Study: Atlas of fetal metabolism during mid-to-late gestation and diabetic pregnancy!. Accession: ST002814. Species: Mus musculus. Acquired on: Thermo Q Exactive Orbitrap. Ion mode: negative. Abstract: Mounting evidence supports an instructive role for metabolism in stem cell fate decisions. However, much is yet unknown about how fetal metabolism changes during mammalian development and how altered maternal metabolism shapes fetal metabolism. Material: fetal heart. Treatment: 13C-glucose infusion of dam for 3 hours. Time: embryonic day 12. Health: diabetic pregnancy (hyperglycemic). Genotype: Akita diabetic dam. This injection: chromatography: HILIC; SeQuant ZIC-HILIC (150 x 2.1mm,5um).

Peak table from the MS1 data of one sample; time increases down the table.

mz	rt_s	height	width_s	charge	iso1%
304.043	496	8.4e4	13	-	-
83.012	496	6.9e4	41	-	-
364.048	496	5.1e4	19	-	-
346.037	496	4.8e4	19	-	-
309.101	496	4.7e4	22	-	-
156.017	496	4.4e4	22	-	-
305.046	496	4.3e4	13	-	-
344.119	496	4.3e4	19	-	-
306.049	496	3.9e4	16	-	-
208.045	496	3.6e4	44	-	-
284.037	496	3.4e4	13	-	-
208.996	496	3.3e4	29	-	-
474.144	496	3.2e4	22	-	-
402.105	496	3.1e4	19	-	-
162.039	496	2.8e4	47	-	-
426.160	496	2.7e4	16	-	-
283.097	496	2.7e4	25	-	-
187.986	496	2.5e4	19	-	-
347.041	496	2.4e4	13	-	-
371.045	496	1.8e4	25	-	-
328.057	496	1.4e4	19	-	-
85.028	499	2.1e5	41	-	-
122.023	499	1.4e5	48	-	-
304.059	499	1.2e5	22	-	-
274.103	499	1.1e5	19	-	-
187.042	499	1.1e5	19	-	-
188.046	499	6.6e4	19	-	-
191.009	499	6.3e4	32	-	-
496.085	499	5.8e4	16	-	-
355.050	499	5.7e4	25	-	-
149.032	499	5.2e4	25	-	-
182.898	499	5.0e4	44	-	-
190.947	499	4.7e4	19	-	-
314.117	499	3.9e4	13	-	-
533.133	499	3.7e4	19	-	-
146.980	499	3.5e4	19	-	-
310.104	499	3.5e4	22	-	-
129.034	499	3.3e4	38	-	-
428.025	499	2.8e4	35	-	-
128.978	499	2.8e4	19	-	-
